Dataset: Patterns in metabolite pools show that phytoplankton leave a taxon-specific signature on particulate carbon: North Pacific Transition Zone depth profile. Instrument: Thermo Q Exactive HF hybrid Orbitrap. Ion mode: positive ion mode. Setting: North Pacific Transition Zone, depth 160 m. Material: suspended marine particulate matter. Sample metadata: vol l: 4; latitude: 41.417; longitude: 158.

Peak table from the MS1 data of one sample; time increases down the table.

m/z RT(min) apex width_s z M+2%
447.691 9.15 4.6e4 13 - -
329.280 9.15 4.1e4 32 - -
142.098 9.16 2.2e5 4 - -
168.113 9.16 2.1e5 4 - -
156.991 9.16 2.0e5 6 - -
154.097 9.16 2.0e5 4 - -
138.103 9.16 1.9e5 4 - -
141.066 9.16 1.8e5 4 - -
131.082 9.16 1.7e5 4 - -
145.097 9.16 1.7e5 4 - -
115.087 9.16 1.7e5 4 - -
117.102 9.16 1.6e5 5 - -
85.077 9.16 1.6e5 4 - -
146.092 9.16 1.6e5 3 - -
99.092 9.16 1.6e5 5 - -
144.113 9.16 1.5e5 4 - -
181.108 9.16 1.4e5 5 - -
138.066 9.16 1.3e5 99 - -
100.051 9.16 1.3e5 5 - -
152.118 9.16 1.2e5 4 - -
139.098 9.16 1.2e5 4 - -
152.057 9.16 1.2e5 10 - -
187.144 9.16 1.2e5 143 - -
114.066 9.16 1.1e5 4 - -
170.092 9.16 1.1e5 8 - -
140.118 9.16 1.0e5 4 - -
170.129 9.16 9.8e4 4 - -
153.102 9.16 8.1e4 55 - -
366.051 9.16 8.1e4 16 - -
191.093 9.16 7.9e4 15 - -
161.092 9.16 7.7e4 14 - -
192.123 9.16 7.0e4 21 - -
270.148 9.16 6.7e4 25 - -
115.050 9.16 6.7e4 11 - -
164.118 9.16 6.7e4 5 - -
196.108 9.16 6.6e4 12 - -
182.117 9.16 6.6e4 10 - -
132.138 9.16 6.5e4 155 - -
177.113 9.16 6.4e4 27 - -
230.150 9.16 5.9e4 59 - -
155.118 9.16 5.4e4 9 - -
205.108 9.16 5.2e4 94 - -
246.134 9.16 5.2e4 38 - -
194.129 9.16 5.1e4 29 - -
231.124 9.16 4.5e4 50 - -
132.077 9.16 4.3e4 13 - -
210.112 9.16 4.3e4 11 - -
96.081 9.16 4.0e4 34 - -
153.139 9.16 4.0e4 26 - -
86.072 9.16 3.8e4 9 - -
113.084 9.16 3.7e4 11 - -
115.059 9.18 9.7e4 24 - -
120.096 9.19 4.2e4 7 - -
82.538 9.19 3.6e4 6 - -
373.094 9.21 1.1e5 16 - -
105.954 9.21 9.7e4 15 - -
184.133 9.21 5.6e4 22 - -
110.009 9.21 5.2e4 33 - -
95.086 9.21 4.2e4 14 - -
135.102 9.21 3.9e4 22 - -
313.044 9.21 3.6e4 5 - -
194.060 9.22 9.8e4 34 - -
322.847 9.22 7.2e4 13 - -
183.073 9.22 6.7e4 26 - -
194.887 9.22 5.2e4 14 - -
284.099 9.22 4.9e4 16 - -
458.882 9.22 4.7e4 4 - -
63.058 9.22 4.2e4 54 - -
169.097 9.24 9.4e4 27 - -
165.051 9.24 6.3e4 48 - -
232.137 9.24 4.0e4 27 - -
131.162 9.24 3.6e4 18 - -
92.071 9.24 3.5e4 21 - -
227.018 9.25 1.1e5 23 - -
324.846 9.25 8.8e4 14 - -
163.033 9.25 6.8e4 21 - -
192.888 9.25 6.2e4 12 - -
326.844 9.25 5.4e4 12 - -
140.021 9.25 5.3e4 37 - -
147.977 9.25 3.7e4 11 - -
189.062 9.25 3.7e4 10 - -
103.956 9.27 2.0e5 16 - -
143.067 9.27 1.3e5 21 - -
442.869 9.27 1.3e5 10 - -
444.867 9.27 1.0e5 14 - -
145.979 9.27 9.2e4 14 - -
221.897 9.27 6.0e4 11 - -
132.965 9.27 5.8e4 13 - -
192.138 9.27 5.0e4 55 - -
232.119 9.27 4.2e4 46 - -
196.144 9.27 3.7e4 12 - -
240.142 9.27 3.6e4 24 - -
245.150 9.27 3.4e4 8 - -
165.064 9.28 1.4e5 30 - -
122.006 9.28 1.3e5 24 - -
130.967 9.28 1.3e5 12 - -
333.081 9.28 7.0e4 15 - -
219.899 9.28 6.4e4 11 - -
173.128 9.28 4.5e4 24 - -
421.061 9.28 4.4e4 10 - -
115.095 9.28 4.3e4 30 - -
456.884 9.28 4.2e4 9 - -
385.197 9.28 3.5e4 32 - -
167.007 9.28 3.4e4 6 - -
152.036 9.30 1.7e5 45 - -
166.082 9.30 1.0e5 21 - -
140.004 9.30 8.2e4 23 - -
83.015 9.30 6.8e4 48 - -
444.270 9.30 5.7e4 25 - -
149.060 9.30 4.9e4 61 - -
212.895 9.30 4.9e4 49 - -
163.075 9.30 4.7e4 126 - -
155.982 9.30 4.0e4 15 - -
182.129 9.30 3.7e4 8 - -
221.023 9.30 3.6e4 7 - -
273.148 9.31 2.4e5 14 - -
186.113 9.31 1.7e5 20 - -
277.088 9.31 1.5e5 24 - -
198.089 9.31 1.1e5 19 - -
312.910 9.31 6.0e4 10 - -
229.118 9.31 5.5e4 24 - -
396.970 9.31 5.3e4 28 - -
396.037 9.31 4.9e4 16 - -
172.097 9.31 4.3e4 26 - -
210.112 9.31 4.2e4 20 - -
180.055 9.31 4.1e4 31 - -
189.087 9.31 3.9e4 4 - -
269.010 9.33 2.3e5 24 1 28
224.128 9.33 1.9e5 183 - -
183.098 9.33 1.2e5 45 - -
437.997 9.33 1.0e5 28 - -
285.030 9.33 6.0e4 30 - -
126.055 9.33 4.4e4 26 - -
261.145 9.33 4.3e4 10 - -
220.119 9.33 4.2e4 10 - -
107.049 9.33 4.1e4 31 - -
178.082 9.33 3.7e4 22 - -
200.042 9.34 1.6e5 25 - -
314.997 9.34 1.4e5 26 - -
226.021 9.34 9.0e4 32 - -
414.988 9.34 5.4e4 9 - -
167.013 9.34 5.3e4 49 - -
169.046 9.34 5.2e4 53 - -
249.185 9.34 4.1e4 14 - -
318.112 9.34 4.0e4 21 - -
138.027 9.36 1.7e5 51 - -
276.093 9.36 1.4e5 29 - -
125.045 9.36 1.4e5 58 - -
241.018 9.36 1.1e5 22 - -
439.995 9.36 4.9e4 18 - -
277.199 9.36 4.8e4 26 - -
89.035 9.36 4.6e4 33 - -
243.207 9.36 4.1e4 16 - -
207.073 9.37 1.8e5 87 - -
142.054 9.37 9.3e4 48 - -
140.067 9.37 6.3e4 37 - -
109.101 9.37 4.5e4 44 - -
438.998 9.37 4.1e4 25 - -
354.051 9.37 4.0e4 11 - -
162.112 9.37 3.7e4 13 - -
126.041 9.39 1.1e5 44 - -
84.012 9.39 7.2e4 34 - -
185.026 9.39 4.2e4 27 - -
130.106 9.39 3.8e4 11 - -
176.092 9.39 3.6e4 27 - -
296.046 9.40 2.1e5 28 - -
100.025 9.40 1.1e5 41 - -
152.074 9.40 7.1e4 18 - -
272.091 9.40 3.9e4 23 - -
103.131 9.42 2.2e5 70 - -
115.059 9.42 1.0e5 35 - -
147.113 9.42 7.9e4 42 - -
115.087 9.43 4.4e4 9 - -
224.037 9.43 3.6e4 27 - -
201.039 9.45 1.9e5 33 1 -
182.094 9.45 1.5e5 10 - -
102.075 9.45 3.9e4 32 - -
223.977 9.46 1.5e5 44 - -
85.051 9.46 4.8e4 45 - -
113.035 9.46 4.6e4 33 - -
227.539 9.46 4.1e4 8 - -
125.020 9.46 4.1e4 38 - -
74.033 9.49 3.8e4 5 - -
96.058 9.49 3.7e4 19 - -
124.118 9.51 9.0e4 8 - -
202.108 9.51 4.4e4 30 - -
172.133 9.52 1.2e5 25 - -
313.065 9.52 8.5e4 37 - -
256.987 9.52 6.2e4 36 - -
217.008 9.52 5.8e4 57 - -
181.052 9.52 5.5e4 56 - -
100.051 9.52 4.7e4 12 - -
180.999 9.52 3.6e4 14 - -
117.102 9.52 3.5e4 39 - -
133.099 9.54 1.3e5 23 - -
242.987 9.54 1.2e5 36 1 -
199.997 9.54 8.8e4 27 - -
244.018 9.54 5.4e4 25 - -
214.974 9.54 5.2e4 26 - -
251.985 9.54 4.4e4 61 - -
336.326 9.54 4.2e4 12 - -
239.957 9.54 3.9e4 9 - -
279.019 9.54 3.5e4 10 - -
203.036 9.55 5.0e4 32 - -
93.045 9.55 3.7e4 19 - -
196.108 9.57 3.4e4 10 - -
200.994 9.58 2.4e5 38 - -
229.118 9.58 3.7e4 9 - -
258.984 9.58 3.5e4 16 - -
243.022 9.60 5.7e4 45 - -
256.263 9.60 3.7e4 9 - -
228.069 9.60 3.4e4 12 - -
286.977 9.63 8.8e4 30 - -
218.960 9.63 6.8e4 27 - -
203.043 9.64 4.3e4 24 - -
161.033 9.66 1.0e5 53 - -
244.984 9.66 6.7e4 42 - -
288.974 9.66 5.9e4 39 - -
159.076 9.66 4.4e4 22 - -
418.964 9.66 3.5e4 12 - -
219.005 9.66 3.5e4 16 - -
260.953 9.67 7.8e4 45 - -
205.109 9.67 3.8e4 10 - -
245.150 9.67 3.8e4 17 - -
213.015 9.67 3.7e4 17 - -
312.069 9.67 3.4e4 16 - -
262.950 9.69 6.7e4 49 - -
148.043 9.70 1.5e5 17 - -
176.128 9.70 1.2e5 11 - -
261.984 9.70 1.0e5 61 - -
241.025 9.72 1.1e5 35 - -
201.995 9.72 4.3e4 22 - -
151.061 9.72 3.7e4 14 - -
137.107 9.72 3.5e4 5 - -
227.541 9.73 3.5e4 7 - -
202.040 9.73 3.4e4 5 - -
216.963 9.75 7.6e4 41 - -
287.068 9.75 4.2e4 33 - -
189.123 9.75 3.6e4 8 - -
202.992 9.76 4.4e4 35 - -
227.139 9.76 4.4e4 7 - -
91.030 9.76 4.2e4 50 - -
406.988 9.76 3.6e4 19 - -
134.109 9.78 6.3e4 11 - -
313.143 9.78 4.3e4 8 - -
179.074 9.78 4.1e4 6 - -
249.185 9.78 3.5e4 33 - -
114.055 9.79 4.0e4 44 - -
294.885 9.79 3.9e4 38 - -
213.094 9.81 1.3e5 5 - -
136.076 9.81 7.0e4 25 - -
138.047 9.81 4.6e4 8 - -
181.097 9.81 3.8e4 41 - -
177.113 9.83 4.2e4 4 - -
115.059 9.84 1.1e5 28 - -
233.124 9.84 4.4e4 9 - -
190.097 9.84 4.3e4 15 - -
142.010 9.84 4.1e4 29 - -
215.013 9.84 3.7e4 25 - -
136.022 9.84 3.4e4 14 - -
200.962 9.86 6.8e4 70 - -
227.148 9.86 4.4e4 17 - -
74.033 9.86 4.2e4 20 - -
219.005 9.86 3.7e4 12 - -
182.081 9.87 1.8e5 26 - -
163.030 9.87 4.9e4 43 - -
165.055 9.87 4.2e4 14 - -
171.010 9.87 4.0e4 6 - -
194.129 9.87 3.5e4 20 - -
164.126 9.93 5.9e4 32 - -
261.145 9.95 1.2e5 11 - -
127.050 9.96 1.1e5 17 - -
147.100 9.98 2.0e5 34 - -
295.129 9.99 1.0e5 10 - -
131.070 10.02 7.8e4 11 - -
165.064 10.04 9.9e4 6 - -
166.136 10.04 5.7e4 29 - -
269.924 10.04 3.8e4 19 - -
266.930 10.04 3.6e4 15 - -
90.061 10.04 3.6e4 5 - -
179.074 10.05 6.1e4 12 - -
136.047 10.07 1.3e5 13 - -
160.133 10.07 1.2e5 9 - -
115.060 10.07 9.5e4 9 - -
63.027 10.07 6.0e4 16 - -
716.025 10.07 5.8e4 45 - -
157.170 10.08 1.7e5 33 - -
100.040 10.11 8.4e4 10 - -
74.531 10.13 3.8e4 8 - -
85.077 10.16 2.2e5 4 - -
149.109 10.16 2.2e5 32 - -
102.067 10.16 2.0e5 4 - -
198.965 10.16 9.6e4 69 - -
115.087 10.16 8.1e4 9 - -
176.128 10.16 5.0e4 5 - -
152.118 10.16 4.8e4 16 - -
180.113 10.16 4.3e4 13 - -
89.110 10.16 4.3e4 8 - -
170.129 10.16 4.2e4 13 - -
757.092 10.16 3.8e4 8 - -
242.223 10.18 1.4e5 20 - -
86.072 10.19 4.1e4 16 - -
295.921 10.19 3.9e4 8 - -
720.019 10.21 6.0e4 62 - -
275.909 10.21 3.7e4 6 - -
115.059 10.25 1.2e5 10 - -
165.064 10.25 9.0e4 26 - -
356.279 10.25 5.3e4 203 - -
556.554 10.25 4.2e4 7 - -
230.150 10.25 3.6e4 16 - -
300.910 10.27 4.1e4 27 - -
173.992 10.27 4.1e4 11 - -
295.928 10.27 3.7e4 5 - -
96.056 10.28 3.8e4 7 - -
296.033 10.28 3.6e4 8 - -
325.041 10.30 1.2e5 18 - -
718.022 10.30 6.8e4 59 - -
277.088 10.30 5.3e4 19 - -
236.926 10.30 5.1e4 54 - -
246.097 10.30 4.2e4 8 - -
311.068 10.31 1.4e5 17 - -
323.044 10.31 1.4e5 17 - -
211.300 10.31 5.9e4 12 - -
212.894 10.31 5.5e4 13 - -
241.033 10.33 5.5e4 21 - -
294.036 10.33 4.6e4 23 - -
287.067 10.33 4.4e4 14 - -
313.065 10.34 8.3e4 13 - -
323.970 10.34 4.1e4 4 - -
215.102 10.34 3.5e4 4 - -
160.018 10.34 3.4e4 17 - -
275.909 10.36 3.8e4 23 - -
143.154 10.37 1.1e5 16 - -
195.077 10.37 8.3e4 9 - -
210.981 10.37 5.4e4 37 - -
82.053 10.37 3.5e4 7 - -
159.076 10.39 2.3e5 9 - -
174.112 10.39 1.2e5 48 - -
876.569 10.39 4.8e4 6 - -
189.123 10.40 6.6e4 9 - -
188.128 10.40 4.5e4 12 - -
387.847 10.42 4.3e4 29 - -
217.008 10.42 3.7e4 8 - -
223.192 10.42 3.5e4 4 - -
183.037 10.43 1.6e5 25 - -
111.039 10.43 5.6e4 7 - -
266.930 10.43 5.3e4 34 - -
130.980 10.43 3.8e4 19 - -
158.033 10.45 3.5e4 17 - -
525.559 10.46 6.4e4 7 - -
170.958 10.46 5.1e4 42 - -
96.064 10.46 3.7e4 13 - -
234.929 10.48 4.7e4 8 - -
158.118 10.50 6.3e4 9 - -
295.920 10.50 3.6e4 12 - -
99.980 10.53 4.8e4 68 - -
249.185 10.53 3.9e4 9 - -
259.129 10.54 5.7e4 10 - -
145.061 10.54 4.9e4 6 - -
167.154 10.54 4.8e4 21 - -
227.538 10.54 4.8e4 53 - -
199.180 10.54 3.5e4 11 - -
134.081 10.56 1.1e5 10 - -
90.055 10.59 9.7e4 7 - -
86.097 10.59 4.8e4 25 - -
412.511 10.59 4.5e4 5 - -
115.059 10.60 1.5e5 9 - -
144.113 10.62 2.4e5 7 - -
128.118 10.62 2.3e5 4 - -
117.066 10.62 1.4e5 5 - -
152.118 10.62 8.1e4 6 - -
140.118 10.62 7.0e4 11 - -
86.072 10.62 5.5e4 16 - -
148.097 10.62 4.8e4 26 - -
112.076 10.62 4.5e4 8 - -
129.139 10.65 6.1e4 12 - -
295.921 10.65 4.6e4 8 - -
722.052 10.66 6.3e4 54 - -
502.052 10.68 4.4e4 25 - -
260.953 10.68 3.8e4 8 - -
498.058 10.70 7.4e4 32 - -
344.041 10.71 1.8e5 35 - -
277.906 10.71 7.8e4 61 - -
108.081 10.71 7.2e4 10 - -
138.066 10.71 5.5e4 14 - -
391.284 10.71 4.2e4 19 - -
166.053 10.71 4.2e4 6 - -
192.123 10.73 1.5e5 10 - -
490.967 10.73 5.1e4 44 - -
500.055 10.74 1.1e5 16 - -
757.032 10.74 6.9e4 26 - -
740.566 10.74 6.3e4 9 - -
815.079 10.74 6.3e4 33 - -
656.019 10.74 4.7e4 21 - -
362.504 10.74 4.4e4 6 - -
178.041 10.74 4.3e4 7 - -
549.563 10.74 3.7e4 7 - -
611.054 10.76 1.1e5 31 - -
361.505 10.76 8.8e4 39 - -
548.066 10.76 8.3e4 12 - -
